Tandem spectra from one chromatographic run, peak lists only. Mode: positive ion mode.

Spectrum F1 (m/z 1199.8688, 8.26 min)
strong (>30%): 415.2816 416.2850
medium (5-30%): 433.2916 357.2788 807.5723
weak (<5%): 434.2951 417.2878 808.5756

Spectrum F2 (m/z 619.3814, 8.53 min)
strong (>30%): 540.0044 558.0201 393.9709 475.9921 619.3843
medium (5-30%): 331.9532 477.9894 165.0912 455.9865 443.3514 415.9763 413.9738 444.3513 199.0211 541.0096 351.9615 125.9944 291.9380 289.9441 354.9459 494.0043 391.9769 373.9492 311.9451 245.9358 333.9491 353.9576 270.9848

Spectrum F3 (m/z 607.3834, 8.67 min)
strong (>30%): 151.0758 191.1081 431.3475 165.0907 432.3592 177.0886
medium (5-30%): 217.1257 205.1230 221.1175 175.0731 218.1196 135.0836 413.3326 109.1027 373.2347 496.3500 203.1098 339.2519 455.3480 340.2211 369.2027 177.1581 338.2185 227.1293 391.2344 164.1537 257.1177 293.2832

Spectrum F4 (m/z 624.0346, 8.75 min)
strong (>30%): 622.0302
medium (5-30%): 540.0030 477.9938 475.9935 393.9751
weak (<5%): 558.0166 455.9845 624.0396 331.9539 353.9581 415.9697 413.9777 541.0133 165.0889 125.9891 351.9594

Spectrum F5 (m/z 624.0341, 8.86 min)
strong (>30%): 622.0291
medium (5-30%): 540.0057 393.9693 558.0161 477.9902
weak (<5%): 331.9531 455.9834 351.9563 415.9735 475.9949 624.0355 541.0094 269.9379 287.9422 413.9723

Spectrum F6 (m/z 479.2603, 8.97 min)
strong (>30%): 306.2781 307.2791
medium (5-30%): 151.9843 358.2426 123.1131 241.0297 122.0263 264.2635 265.1334 145.1030 412.4097 130.0791 190.1313 223.2038 133.0667 337.2026 127.1464 157.0984 166.1203 233.1932 399.2558 123.0290 149.1267 154.1221 193.0947 135.1214 193.0146 232.0260

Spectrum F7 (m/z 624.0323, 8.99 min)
strong (>30%): 622.0271
medium (5-30%): 540.0050 558.0136
weak (<5%): 393.9684 477.9886 624.0316 331.9528 289.9408 415.9702 455.9890 351.9619 475.9919 541.0050 291.9336

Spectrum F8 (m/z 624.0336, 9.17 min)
strong (>30%): 622.0292
medium (5-30%): 540.0065
weak (<5%): 477.9886 558.0175 455.9880 393.9715 541.0078 624.0292 475.9926 331.9547 289.9420 413.9759 415.9707

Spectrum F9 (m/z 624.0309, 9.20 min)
strong (>30%): 622.0293
medium (5-30%): 540.0058 477.9894
weak (<5%): 475.9963 558.0168 393.9670 455.9878 415.9724 331.9519 289.9438 541.0051 165.0909 413.9792

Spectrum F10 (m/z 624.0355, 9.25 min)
strong (>30%): 622.0281
medium (5-30%): 540.0056 165.0923 558.0184 477.9886 393.9706
weak (<5%): 455.9830 624.0310 415.9695 541.0084 475.9894 351.9557 413.9795

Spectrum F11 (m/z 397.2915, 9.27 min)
strong (>30%): 397.2917
medium (5-30%): 318.9156 267.8660 191.1059 97.0661 279.2405 135.1180 182.8410 140.1326 347.2230 195.0111 225.0849 242.0700 259.0967 317.8976 115.9642 176.9809 140.0621 373.9419 116.0668 252.2475 381.3312 167.9447 185.0406 132.9928 153.9670 163.0199 126.1065

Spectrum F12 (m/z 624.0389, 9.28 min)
strong (>30%): 622.0291
medium (5-30%): 540.0049 477.9879 624.0359
weak (<5%): 475.9958 331.9514 558.0168 455.9855 393.9669 413.9749 541.0059 415.9750 290.9282 165.0897

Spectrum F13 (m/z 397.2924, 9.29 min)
strong (>30%): 397.2917
medium (5-30%): 337.1987 379.3002 319.1927 199.1591 335.1551 171.1177 317.0337 380.3074 227.9301 295.9725 230.9288 309.1752 328.1615 340.2325 225.1686 281.9310 109.1035 354.9661 122.9921 129.0996 161.0464 354.1804 376.0631 95.0499 353.1897 151.1486 177.1649

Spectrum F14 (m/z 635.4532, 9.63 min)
strong (>30%): 355.2151 337.2045
medium (5-30%): 356.2187 373.2194 261.0955 353.1732 338.2087 339.1948 356.2590 173.0207 319.1945 243.0923 320.1864 354.1860 321.2417 379.2306 551.2590 423.2948 336.1340 483.2188 126.0238 525.2330 374.2285 435.9762
weak (<5%): 179.1770 365.1386 133.0866 355.3138

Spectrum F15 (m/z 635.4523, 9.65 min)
strong (>30%): 355.2137 337.2035
medium (5-30%): 225.0767 373.2254 339.2203 356.2215 319.1897 338.2045 353.1822 321.2516 339.1962 635.4523 216.2097 354.6926 243.1814 275.0411 633.2975 147.1136 339.1704 306.1844 411.2927 205.1831 269.0840 335.1586 370.1498 228.1008 112.0946 119.0928

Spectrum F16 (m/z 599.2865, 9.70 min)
strong (>30%): 313.1536
medium (5-30%): 314.1589 341.3049 315.1604 271.1389 272.1513 425.3046 109.0978 300.1436
weak (<5%): 298.1315 313.2079 229.2311 356.2105 245.0854 293.2135 189.1653 285.3488 434.1815 350.7320 368.9273 97.0642 152.1129 195.1471 198.1604 223.1626 165.1050 203.1497 461.5123

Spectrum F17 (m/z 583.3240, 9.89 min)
strong (>30%): 302.1435 301.1401 155.0101
medium (5-30%): 303.1469 341.3013 307.2203 342.3082 267.2628 304.1497 98.9865 456.0965 159.1237 218.0550 347.1118 255.1444 284.3021 342.1413 441.8150 353.1670 361.1515 176.0724 337.2104 141.1675 211.1165 253.1351 96.0894 111.1182 329.1305

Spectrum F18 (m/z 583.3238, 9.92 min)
strong (>30%): 301.1406 302.1429 303.1452 155.0107
medium (5-30%): 341.3026 335.1150 307.2218 429.3386 342.3181 304.1466 319.1549 307.1844 320.1499 175.1137 300.0971 301.1922 317.1964 338.7819 411.3125 272.1711 564.3386 241.0414 245.0793 99.0403 248.9531 187.1668 405.2285 439.1369

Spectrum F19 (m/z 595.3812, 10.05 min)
strong (>30%): 319.2228 595.3788 301.1378
medium (5-30%): 313.1534 320.2271 314.2113 167.1035 317.2273 262.9733 194.1989 313.1894 211.0417 102.0098 449.6842 147.0590 293.2535 365.3248 173.1284 444.8206 440.7675 142.9422 317.0657 161.1222 327.1879 385.2270 290.2284 299.1363 160.1221

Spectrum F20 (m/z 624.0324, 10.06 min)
strong (>30%): 622.0298
medium (5-30%): 540.0066 477.9859 455.9886
weak (<5%): 558.0201 331.9520 475.9967 393.9687 353.9559 415.9731 478.9829 624.0319 413.9798 541.0083 269.9354

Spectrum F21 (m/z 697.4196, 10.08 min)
strong (>30%): 697.4113
medium (5-30%): 521.4326 339.1626 501.4431 334.0570 263.0762 167.1034 147.1206 386.2340 686.0928 505.3186 173.1413 116.0733 333.2183 521.5234 522.1682 139.1110 285.2314 301.1332 361.2971 519.4193 267.9703 371.2096 411.1480 460.1428 121.1036 243.0484 301.2036

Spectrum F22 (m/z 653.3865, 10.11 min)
strong (>30%): 653.3878
medium (5-30%): 596.3978 353.2940 217.1461 337.1868 526.3231 354.2719 201.0614 265.0173 246.1258 410.2696 513.1815 136.9671 231.1885 199.1605 258.0195 355.1908 353.2637 338.1747 239.0979 384.7585 446.2381 651.4591 184.0709 228.9363 271.1651 403.2101 650.4373

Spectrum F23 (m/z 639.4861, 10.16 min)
strong (>30%): 357.2307 339.2194 375.2395
medium (5-30%): 358.2350 321.2091 376.2439 639.4893 340.2245 341.2104 322.2072 343.2188 339.2695 361.2191
weak (<5%): 337.1888 338.1895 323.2563 377.2491 323.2271 345.2308 461.3286 337.2408 319.2225 327.2344 236.2816 189.1216 336.2547 353.2604 298.1581

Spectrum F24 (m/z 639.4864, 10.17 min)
strong (>30%): 357.2310 339.2207 375.2423
medium (5-30%): 321.2088 358.2369 340.2226 639.4830 341.2119 376.2430 323.2588
weak (<5%): 375.2872 338.1286 359.2321 380.2438 321.2520 343.2149 342.2088 337.1628 355.1916 377.2442 337.1319 362.0983 357.7383 114.0732 126.0194 129.0724 320.7961 297.6845

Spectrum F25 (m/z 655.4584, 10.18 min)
strong (>30%): 337.1818 355.1920
medium (5-30%): 338.1851 356.1939 335.1808 353.1891 655.4601 373.2021 357.1968 653.3873 335.1765 339.1847
weak (<5%): 353.2635 374.2010 354.1910 189.0068 327.1472 199.0262 243.0717 285.1012 309.1341 174.9897 358.2036 481.3624 222.0978 187.0262 184.9840 337.1254

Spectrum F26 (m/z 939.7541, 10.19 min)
strong (>30%): 639.4857 640.4881
medium (5-30%): 357.2307 375.2409 339.2186 358.2308 641.4911 340.2229 341.2081
weak (<5%): 376.2408 643.4784 640.3242 639.3444 635.4556 638.4683 345.2372 637.4620

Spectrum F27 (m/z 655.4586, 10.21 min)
strong (>30%): 355.1913 337.1817
medium (5-30%): 338.1867 356.1931 335.1675 353.1886 653.3845 373.1957 339.1819 354.1973 357.1963 655.4637 336.1801
weak (<5%): 323.2491 299.1146 375.2447 335.1208 241.0760 327.1481 481.3680 346.2769 374.2018 227.0965 363.6511 383.1085 354.0700 327.1971 291.0551

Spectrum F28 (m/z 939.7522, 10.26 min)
strong (>30%): 639.4863 640.4892 357.2301
medium (5-30%): 339.2198 375.2413 641.4926 358.2349
weak (<5%): 340.2220 376.2427 643.4741 642.4977

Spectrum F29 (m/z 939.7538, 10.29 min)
strong (>30%): 639.4871 357.2301 640.4873
medium (5-30%): 339.2199 375.2399 358.2312 641.4973 376.2463 638.4780 637.4666
weak (<5%): 340.2224 355.2160 639.2828 322.2041 359.2310 337.2070 642.4851 475.1744 636.3280 644.0984 639.5792

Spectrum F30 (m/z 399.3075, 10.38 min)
strong (>30%): 399.3074
medium (5-30%): 115.9592 339.2213 321.2098 338.1781 203.0224 356.1943 184.9815 340.2126 95.0848 357.2411 357.1871 321.3379 337.2134 107.0824 121.0643 288.2271 397.2108 191.1116 244.0660 323.2418 252.1626 100.0916 142.0831 281.0907 159.1225 158.0187 323.1791

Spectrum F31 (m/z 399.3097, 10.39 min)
strong (>30%): 399.3076
medium (5-30%): 339.2243 161.1321 356.1975 357.2260 189.0072 321.2059 305.2324 338.1861 337.2170 385.3098 336.1783 157.0107 297.0369 219.9436 146.9890 193.0639 215.1852 172.9896 183.0077 172.1280 198.9989 203.0282 178.1756 287.0942 323.2253 169.1006 177.0656

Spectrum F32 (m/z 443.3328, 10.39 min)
strong (>30%): 443.3338
medium (5-30%): 140.0678 339.2224 142.9462 407.2705 145.1080 232.1840 293.1715 358.2347 205.0222 375.2396 274.0994 299.1097 385.2969 300.1316 163.1443 320.1842 362.8364 150.0119 213.1606 110.1023 183.0131 377.1700 126.8375 224.0841 355.1878 367.2075 129.1357

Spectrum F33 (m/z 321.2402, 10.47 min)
strong (>30%): 321.2375
medium (5-30%): 145.0960 276.0938 95.0808 215.1705 122.9809 171.1227 121.0313 144.9763 175.1136 197.0845 224.0274 135.1215 137.1020 229.0836 277.2971 185.0948 201.1684 231.0464 147.0780 274.1880 289.1420 305.2414 143.0822 147.1214 125.1329 141.0659 219.1747

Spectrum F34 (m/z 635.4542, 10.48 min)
strong (>30%): 373.2253 355.2165 337.2029 635.4551
medium (5-30%): 356.2187 633.4168 374.2286 338.2056 321.2385 357.2196 337.0968 322.2407 375.2255 337.1314 335.1237
weak (<5%): 341.1780 339.2129 227.1772 355.2634 371.1812 335.2654 323.1064 274.7215 324.2444 336.6958 484.2860 196.9115 228.1669

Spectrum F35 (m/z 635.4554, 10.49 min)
strong (>30%): 355.2150 373.2245 337.2058
medium (5-30%): 374.2288 635.4529 356.2202 633.4235 321.2405 335.2496 338.2081 337.1044 339.2083 322.2466 375.2362 371.1869 335.1260 355.1593
weak (<5%): 357.2214 374.2700 335.2117 457.3530 372.1964 336.1211 447.2130 349.2298 295.1113 339.2406 343.2454

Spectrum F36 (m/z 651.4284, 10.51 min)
strong (>30%): 371.1871 353.1762
medium (5-30%): 372.1884 373.1887 369.1854 321.2418 651.4313 354.1811 352.1754 351.1830 322.2440 355.1794
weak (<5%): 389.1911 370.1833 375.1770 374.1855 649.3793 388.2025 394.2087 337.2128 355.2356 311.2102 327.0281 155.0047 318.1281 336.1856 177.0022 370.9154

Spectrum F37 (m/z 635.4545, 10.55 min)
strong (>30%): 633.4185 355.2145 373.2221 337.2043
medium (5-30%): 321.2444 335.1267 356.2179 337.2761 333.2306 375.2383 335.1888 178.0827 335.2199 338.2031 371.1938 466.2557 442.3750 339.2030 260.1856 322.2471 271.0604 335.2611 355.2566 338.1437 306.0871 456.3682 274.1750 520.1620

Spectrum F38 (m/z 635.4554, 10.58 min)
strong (>30%): 355.2154 633.4139 337.2049 373.2248 635.4492
medium (5-30%): 321.2395 356.2183 374.2341 335.1235 355.2526 328.2278 338.1992 322.2469 337.0972 334.2436 575.4128 338.2879 377.2096 138.0626 336.1686 373.3039 632.3675 229.1498 346.2013 347.7490 349.1422 291.6995 336.1298

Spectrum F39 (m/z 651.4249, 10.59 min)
strong (>30%): 371.1872 353.1773
medium (5-30%): 372.1901 354.1804 373.1889 651.4289 370.1949 321.2376 355.1787 369.1886 271.0813 649.4225
weak (<5%): 374.1917 355.2265 351.1661 391.1973 353.2275 215.0528 375.1868 217.0552 350.2656 389.1961 304.2610 349.1521 299.1089 290.0959 351.2654 298.1027

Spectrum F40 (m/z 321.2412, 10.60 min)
strong (>30%): 321.2382
medium (5-30%): 113.0966 175.1562 234.0991 157.0979 180.1042 141.1251 147.0798 229.1927 287.2368 155.0740 305.2463 142.0262 145.1080 158.1024 206.0755 131.0970 191.1774 202.1622 196.1119 90.9802 148.0173 270.2387 143.0323 232.8599 189.1244 184.0768 205.1377

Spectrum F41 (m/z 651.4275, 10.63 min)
strong (>30%): 371.1874 353.1762 372.1904
medium (5-30%): 651.4280 373.1849 369.1913 354.1782 371.2433 321.2359 355.1771 391.2050
weak (<5%): 350.2657 215.0545 370.1923 351.2784 351.1738 337.2079 374.1873 389.1996 289.0899 279.1454 273.0771 352.1785 173.0100 217.0459 355.2239 322.2483 304.2600

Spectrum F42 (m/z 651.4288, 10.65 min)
strong (>30%): 371.1874 353.1764
medium (5-30%): 372.1907 373.1901 651.4290 351.1632 354.1780 350.2686 321.2378 369.1872 351.2635 370.1913 649.3781
weak (<5%): 322.2440 304.2591 355.2123 355.1806 185.0480 337.2084 352.1782 215.0596 247.1061 271.0901 349.1542 389.1970 649.4743 299.1108 357.1679

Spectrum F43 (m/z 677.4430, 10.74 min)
strong (>30%): 677.4401 321.2400
medium (5-30%): 343.2189 140.0668 371.1930 381.2038 405.2085 215.1328 376.3252 291.2359 225.1238 502.7481 455.2100 502.3000 233.0420 373.2118 403.1066 638.3956 101.0724 632.2181 337.2434 481.0898 149.0178 231.0466 453.3162 465.2093 571.2682 378.1783

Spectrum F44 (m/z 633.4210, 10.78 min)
strong (>30%): 633.4158
medium (5-30%): 328.2298 327.2332 309.1169 321.2399 631.4558 158.9607 319.2246 335.1375 457.9240 585.8360 339.2871 333.1602 352.2452 326.9275 333.2038 312.2491 337.0646 458.3708 205.0553 218.0493 311.2628 323.2182 337.9922 350.2782 542.3264 289.2096 309.1728

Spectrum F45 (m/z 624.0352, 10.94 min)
strong (>30%): 622.0287
medium (5-30%): 540.0036 558.0114 477.9863
weak (<5%): 455.9857 624.0308 393.9735 475.9922 622.1241 351.9570 415.9702 353.9563 269.9428 541.0029 494.0054 289.9453 331.9507

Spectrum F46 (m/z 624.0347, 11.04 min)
strong (>30%): 622.0286
medium (5-30%): 540.0052 558.0135 477.9922
weak (<5%): 415.9682 455.9881 413.9820 475.9951 393.9707 478.9942 331.9529 624.0333 311.9479 289.9429 248.9829 291.9382

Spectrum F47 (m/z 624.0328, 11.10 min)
strong (>30%): 622.0281
medium (5-30%): 540.0044
weak (<5%): 393.9703 477.9889 624.0308 455.9857 475.9961 558.0150 415.9712 413.9795 331.9559

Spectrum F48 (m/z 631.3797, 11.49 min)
strong (>30%): 631.3748 455.3459 351.2455 301.1369 456.3507
medium (5-30%): 157.0081 305.2480 203.1212 277.9398 165.1331 262.2577 199.0230 185.2165 302.1511 408.2789 239.2300 331.2072 319.1604 327.2651 395.1561 193.1198 397.2293 200.0198 240.1224 152.9868 162.9995 181.0151 572.3656

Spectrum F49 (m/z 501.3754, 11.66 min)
strong (>30%): 501.3777
medium (5-30%): 129.0679 271.1488 499.3373 306.1704 373.6842 193.0921 142.9989 343.1125 161.1320 199.8792 293.8660 360.2207 369.2325 203.0249 442.9896 324.9964 356.0490 316.2021 174.9032 311.0767 177.0921 403.1823 419.3335 498.2784 326.2231 165.0871 328.2763

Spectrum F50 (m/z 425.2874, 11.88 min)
strong (>30%): 425.2850
weak (<5%): 155.0165 199.0238 120.0785 262.2433 217.0287 270.3015 324.1798 316.2020 354.1985 244.0749 329.3430 114.0858 127.1129 95.0846 213.0094 142.9775 101.9815 273.7536 421.3833 201.0696 271.2042 165.1253 385.8272 171.0264 237.0490 313.1766 336.1670

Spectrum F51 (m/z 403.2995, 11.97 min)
strong (>30%): 171.1376
medium (5-30%): 172.1402 244.0903 141.0871 133.0683 181.7911 332.0105 226.9254 388.1185 331.9526 348.1714 185.9881 251.1971 357.9680 276.0209 322.1072 120.9634 212.9136 108.0841 273.1487 284.1141 123.1153 147.0803 255.0013 267.2090 274.1419 115.9639 215.1936

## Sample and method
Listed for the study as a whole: Homo sapiens, Rattus norvegicus
Instrument: maXis
Preparation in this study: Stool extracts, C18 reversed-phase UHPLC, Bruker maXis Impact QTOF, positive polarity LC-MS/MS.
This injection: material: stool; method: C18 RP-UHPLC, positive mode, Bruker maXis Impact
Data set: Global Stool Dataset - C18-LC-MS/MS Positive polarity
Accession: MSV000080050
